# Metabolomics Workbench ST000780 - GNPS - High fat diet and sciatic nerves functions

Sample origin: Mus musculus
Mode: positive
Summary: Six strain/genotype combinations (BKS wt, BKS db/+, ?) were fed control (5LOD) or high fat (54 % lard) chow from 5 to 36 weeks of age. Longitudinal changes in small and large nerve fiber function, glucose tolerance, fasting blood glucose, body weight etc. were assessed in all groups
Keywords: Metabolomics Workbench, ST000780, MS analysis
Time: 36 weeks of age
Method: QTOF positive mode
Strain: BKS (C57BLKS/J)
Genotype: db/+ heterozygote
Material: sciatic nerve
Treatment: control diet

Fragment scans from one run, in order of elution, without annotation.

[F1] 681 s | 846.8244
184.0731, 122
547.4684, 488
547.5422, 269
549.4875, 207
549.5570, 420
573.4858, 374
573.5577, 228
575.5013, 1000
575.5740, 439
589.5886, 69
601.5154, 110
661.6106, 468
788.6155, 110
829.7398, 119

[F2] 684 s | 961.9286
575.5009, 215
576.5056, 314
578.5181, 92
603.5317, 233
604.5352, 418
632.5666, 61
661.6107, 442
662.6144, 1000
663.6242, 103
664.6263, 202
687.6263, 115
688.6274, 330
689.6412, 85
690.6450, 244

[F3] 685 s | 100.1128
55.0573, 1000
83.0875, 730
100.1145, 500

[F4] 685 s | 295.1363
116.9678, 604
134.9785, 67
195.0356, 1000
196.0390, 42
237.0825, 977
295.1331, 50

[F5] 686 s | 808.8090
535.5447, 1000
563.5749, 62
808.8055, 564

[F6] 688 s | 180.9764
54.9870, 235
61.0676, 55
67.9986, 116
77.0376, 62
98.9762, 1000
98.9887, 280
121.1179, 581
121.9534, 699
122.9803, 78
123.0789, 78
139.9697, 83
150.9857, 173

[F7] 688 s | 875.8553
184.0742, 34
575.5034, 509
575.5740, 46
576.5064, 1000
576.5786, 90
577.5190, 187
578.5216, 387
601.5174, 212
602.5212, 449
603.5344, 184
604.5376, 422
689.6394, 43
690.6470, 495
858.7615, 105

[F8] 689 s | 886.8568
184.0730, 92
559.5531, 28
561.5602, 17
587.5031, 27
587.5739, 431
589.5123, 23
589.5901, 502
601.5186, 32
615.6057, 73
869.8286, 84
879.7182, 17
886.8520, 1000

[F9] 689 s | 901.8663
59.0625, 38
184.0727, 99
601.5170, 512
602.5212, 1000
603.5325, 247
604.5367, 473
619.6025, 32
884.7721, 145

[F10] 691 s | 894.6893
578.5214, 20
579.5249, 24
593.5841, 37
594.5887, 85
595.5923, 107
619.6019, 31
620.6063, 103
621.6089, 131
622.6124, 11
689.6375, 13
711.6298, 62
835.6165, 114
877.8550, 40
894.6902, 1000

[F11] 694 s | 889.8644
59.0629, 169
575.5016, 15
576.4995, 14
589.5156, 36
590.5211, 90
591.5348, 14
592.5367, 19
602.5220, 16
603.5374, 14
604.5356, 40
704.6614, 65
831.6528, 13
887.0219, 15
889.8596, 1000

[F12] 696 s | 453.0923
217.0173, 365
259.0640, 1000
453.0901, 329

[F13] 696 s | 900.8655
184.0736, 74
601.5164, 1000
603.5334, 460
883.7659, 140

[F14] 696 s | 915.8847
59.0628, 425
601.5209, 110
602.5141, 46
603.5284, 76
615.5991, 20
616.5394, 47
618.5455, 40
900.7333, 26
912.8847, 49
915.8726, 1000

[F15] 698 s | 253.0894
59.0635, 466
114.9517, 30
116.9687, 786
134.9790, 63
152.9895, 31
195.0377, 1000
253.0929, 97

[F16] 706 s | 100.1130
53.0416, 36
55.0573, 1000
83.0873, 713
100.1135, 574

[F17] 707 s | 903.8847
602.5220, 34
603.5324, 515
604.5370, 1000
606.5474, 31
886.7897, 51

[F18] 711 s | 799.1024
217.0183, 608
411.0471, 1000
587.0641, 41
605.0746, 305
799.1083, 144

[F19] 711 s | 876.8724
533.5269, 133
547.5449, 78
561.5593, 73
575.5031, 51
576.5031, 91
577.5176, 1000
577.5873, 124
589.5897, 124
591.6080, 85
603.5334, 574
603.6036, 66
605.5442, 44
605.6213, 299
691.6517, 62

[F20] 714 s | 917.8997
59.0628, 219
602.5239, 14
604.5383, 21
617.5464, 23
618.5489, 51
620.5726, 12
830.5726, 16
835.6592, 39
859.6859, 25
881.7575, 18
881.8098, 15
917.8882, 1000

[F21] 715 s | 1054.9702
195.0358, 152
196.0387, 17
573.4886, 58
599.4908, 14
601.5175, 53
678.6849, 13
755.6877, 57
757.7048, 184
783.7183, 84
860.6996, 23
969.8762, 36
996.9016, 16
1037.9536, 60
1054.9683, 1000

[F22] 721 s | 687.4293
133.0863, 73
239.0020, 108
393.0367, 52
414.2970, 36
419.2631, 42
430.0855, 37
433.0365, 44
493.4789, 39
524.4786, 40
609.0585, 76
627.0461, 76
670.4006, 52
678.9224, 206
687.4333, 1000

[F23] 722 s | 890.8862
533.5289, 55
547.5436, 193
561.5593, 122
563.5767, 33
575.5767, 96
589.5923, 40
591.5337, 31
591.6069, 312
603.6050, 91
605.6230, 82
617.6232, 111
619.6367, 309
873.8619, 33
890.8893, 1000

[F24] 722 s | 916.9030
59.0630, 84
561.5613, 123
573.5597, 102
575.5759, 118
589.5911, 92
603.5301, 46
603.6108, 45
617.5488, 77
617.6221, 424
631.6401, 82
645.6539, 261
858.6910, 50
899.8810, 58
916.9003, 1000

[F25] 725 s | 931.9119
59.0630, 81
100.1124, 18
184.0727, 35
603.5371, 39
604.5348, 64
631.5620, 54
632.5675, 144
872.6970, 12
873.7093, 369
914.8232, 12
928.9263, 13
931.9061, 1000

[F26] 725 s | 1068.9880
195.0347, 18
545.4577, 11
573.4842, 97
599.5017, 13
601.5145, 58
769.7014, 78
771.7189, 178
773.7294, 15
797.7337, 108
873.6964, 10
874.7136, 45
1033.9545, 12
1051.9563, 56
1068.9823, 1000

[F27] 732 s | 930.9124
184.0738, 85
561.5614, 74
575.5739, 107
587.5759, 185
589.5937, 153
603.5349, 222
603.6063, 60
631.5663, 401
631.6369, 240
645.6521, 85
659.6683, 133
872.7071, 867
913.8982, 82
930.9146, 1000

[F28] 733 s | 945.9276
59.0631, 111
88.0770, 13
661.6133, 8
751.5378, 6
783.5696, 7
838.6814, 7
846.6425, 9
863.7018, 6
885.5995, 7
885.8729, 6
887.7223, 22
942.9007, 10
945.9288, 1000

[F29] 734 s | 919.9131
59.0627, 126
575.5752, 22
576.5827, 43
590.5968, 24
604.5330, 15
619.5641, 15
620.5731, 29
632.6392, 25
778.5994, 16
831.5725, 15
832.5848, 216
837.6779, 98
859.5813, 22
919.9105, 1000

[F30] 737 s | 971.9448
59.0628, 85
88.0769, 44
184.0728, 48
777.6077, 21
846.5329, 40
872.7054, 335
906.6306, 24
911.6639, 45
912.5980, 30
912.6332, 43
936.6898, 34
954.8109, 24
968.5404, 21
971.9407, 1000

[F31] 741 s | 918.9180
59.0626, 51
547.5413, 45
561.5614, 117
563.5746, 47
575.5745, 370
589.5876, 179
603.6036, 59
619.6356, 193
631.6385, 62
633.6605, 39
645.6550, 71
647.6687, 77
831.5800, 136
918.9148, 1000

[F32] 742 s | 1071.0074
547.4704, 43
575.5018, 128
601.5161, 16
603.5333, 23
771.7206, 148
773.7342, 90
797.7341, 75
799.7504, 149
825.7652, 16
827.7845, 10
1053.9712, 30
1071.0000, 1000

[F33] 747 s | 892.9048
521.5300, 37
535.5461, 132
549.5608, 391
563.5753, 275
577.5898, 86
591.6065, 69
605.6221, 299
619.6361, 291
633.6548, 70
709.6074, 84
827.6652, 56
833.5995, 108
857.7075, 50
892.9039, 1000

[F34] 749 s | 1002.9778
591.5696, 100
619.5978, 952
647.6320, 243
673.6469, 68
675.6599, 965
687.6258, 54
701.6746, 37
703.6932, 33
715.6567, 175
985.9477, 171
1002.9739, 1000

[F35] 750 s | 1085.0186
575.5005, 125
603.5334, 78
785.7337, 277
787.7522, 33
799.7448, 9
811.7504, 37
813.7640, 113
1067.9969, 27
1085.0159, 1000

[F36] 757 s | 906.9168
535.5438, 100
549.5574, 122
563.5748, 637
577.5901, 119
591.6044, 84
604.5359, 37
605.5425, 67
605.6206, 37
606.5485, 75
607.5557, 73
619.6373, 216
624.5014, 58
633.6517, 110
906.9188, 1000

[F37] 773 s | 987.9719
59.0629, 60
100.1130, 7
184.0758, 7
688.6312, 7
880.6813, 6
881.7492, 6
905.7520, 149
927.6522, 15
987.9753, 1000

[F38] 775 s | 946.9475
547.5416, 30
561.5593, 90
575.5751, 297
589.5887, 203
603.6050, 283
617.6211, 75
619.6402, 19
631.6343, 29
647.6689, 91
659.6686, 21
673.6840, 17
675.6935, 39
929.9200, 38
946.9500, 1000

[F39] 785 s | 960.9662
561.5570, 61
575.5739, 95
589.5886, 397
603.6031, 96
617.6208, 335
631.6390, 58
645.6497, 27
661.6829, 42
873.7174, 26
878.7220, 35
925.7915, 33
943.7907, 31
943.9381, 62
960.9626, 1000

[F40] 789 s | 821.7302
521.4542, 39
522.4643, 65
547.4709, 70
548.4757, 132
549.4857, 122
550.4896, 234
576.5074, 90
610.0621, 22
744.6122, 28
762.5649, 24
762.6422, 22
763.5909, 44
804.6896, 23
821.7386, 1000

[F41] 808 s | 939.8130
59.0623, 46
745.4880, 10
854.7117, 12
854.7338, 5
879.5225, 12
879.6292, 24
879.7056, 13
879.7443, 5
881.6663, 7
881.7411, 26
922.4546, 5
922.5167, 7
939.8090, 1000

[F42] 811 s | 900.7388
184.0730, 101
601.5172, 1000
603.5328, 454
715.6580, 45
883.7683, 121

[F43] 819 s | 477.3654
59.0624, 608
195.0361, 613
217.0163, 268
223.0240, 90
241.1039, 100
269.0360, 167
283.2224, 140
345.0938, 141
356.9488, 157
372.9485, 117
372.9791, 124
417.0582, 471
460.2842, 308
477.3712, 1000

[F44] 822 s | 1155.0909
603.5323, 150
631.5627, 19
827.7826, 24
855.8125, 378
1138.0730, 22
1155.0939, 1000

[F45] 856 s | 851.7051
550.4854, 7
551.5031, 43
552.5041, 76
575.5020, 8
577.5154, 90
578.5211, 179
579.5220, 7
580.5294, 10
597.4877, 7
791.4805, 12
800.6244, 9
816.6599, 21
834.0187, 6
851.7020, 1000

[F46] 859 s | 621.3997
89.0612, 32
133.0859, 56
177.1121, 33
217.0175, 48
221.1373, 23
232.9848, 31
324.9067, 24
427.0099, 182
526.2179, 26
538.2568, 16
561.0855, 17
603.0287, 104
612.8799, 170
621.3917, 1000

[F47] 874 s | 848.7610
549.4864, 286
551.5022, 71
575.5014, 401
576.5055, 24
577.5173, 279
603.5329, 49
661.6130, 21
662.6199, 31
663.6158, 136
831.7438, 18
848.7652, 1000

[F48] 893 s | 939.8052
59.0628, 49
745.4728, 6
745.5807, 6
835.4543, 6
854.6507, 12
854.6993, 9
854.7277, 13
879.7277, 27
881.7520, 9
939.8082, 1000

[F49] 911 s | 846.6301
184.0731, 68
547.4711, 70
549.4870, 70
573.4856, 69
575.5015, 169
661.6089, 1000
788.6148, 46
846.6202, 476

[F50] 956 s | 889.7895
59.0629, 61
589.5120, 18
590.5179, 16
605.5449, 34
703.6571, 30
704.6606, 216
742.4802, 28
782.5658, 38
790.5807, 21
802.5405, 31
829.4933, 37
829.5261, 26
853.5629, 52
889.7931, 1000

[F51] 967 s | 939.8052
59.0626, 38
854.7161, 10
879.4993, 36
879.5406, 42
879.5976, 5
879.7073, 16
879.7462, 36
881.6729, 5
881.7797, 21
939.8111, 1000

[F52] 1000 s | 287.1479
59.0631, 186
106.9651, 144
113.0608, 436
116.9687, 545
146.9132, 149
167.0205, 132
194.9961, 217
227.0193, 247
227.0447, 191
252.2039, 215
270.2131, 330
270.2447, 162
270.2792, 438
287.1518, 1000

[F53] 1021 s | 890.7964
59.0621, 53
463.2151, 50
590.5171, 43
591.5253, 86
606.5524, 75
689.6287, 56
705.6413, 57
705.6813, 73
707.5869, 47
783.5751, 63
803.5564, 526
830.4947, 53
854.4794, 57
890.7924, 1000

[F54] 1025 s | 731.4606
133.0859, 42
177.1121, 24
184.0731, 200
239.0006, 54
259.0685, 37
339.2896, 159
340.2924, 156
392.2909, 78
393.2949, 58
433.0233, 39
537.3881, 27
590.5583, 64
722.9436, 62
731.4588, 1000

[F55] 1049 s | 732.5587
184.0730, 246
340.2926, 15
393.2979, 9
496.5178, 11
591.5501, 21
723.9464, 10
732.5511, 1000

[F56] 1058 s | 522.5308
195.0352, 10
434.4352, 329
445.1215, 11
451.4657, 42
505.5091, 172
520.8554, 17
522.5350, 1000

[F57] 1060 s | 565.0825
195.0359, 215
310.9977, 40
329.0071, 106
371.0525, 1000
565.0826, 89

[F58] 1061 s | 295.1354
116.9682, 580
134.9787, 69
195.0362, 978
196.0389, 35
237.0832, 1000
295.1376, 37

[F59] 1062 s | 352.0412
146.8726, 211
148.8885, 252
195.0359, 43
232.9155, 50
232.9829, 1000
250.9930, 145
291.9642, 45
292.0204, 78
292.0555, 32
293.0038, 727
311.0106, 96
352.0404, 183

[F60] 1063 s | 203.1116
82.9991, 837
101.0095, 681
101.9507, 179
111.0043, 68
119.0327, 102
142.0343, 65
142.9745, 197
143.0198, 169
143.0550, 1000
155.0861, 88
161.0697, 127
162.0063, 89
167.0756, 67
203.1106, 145
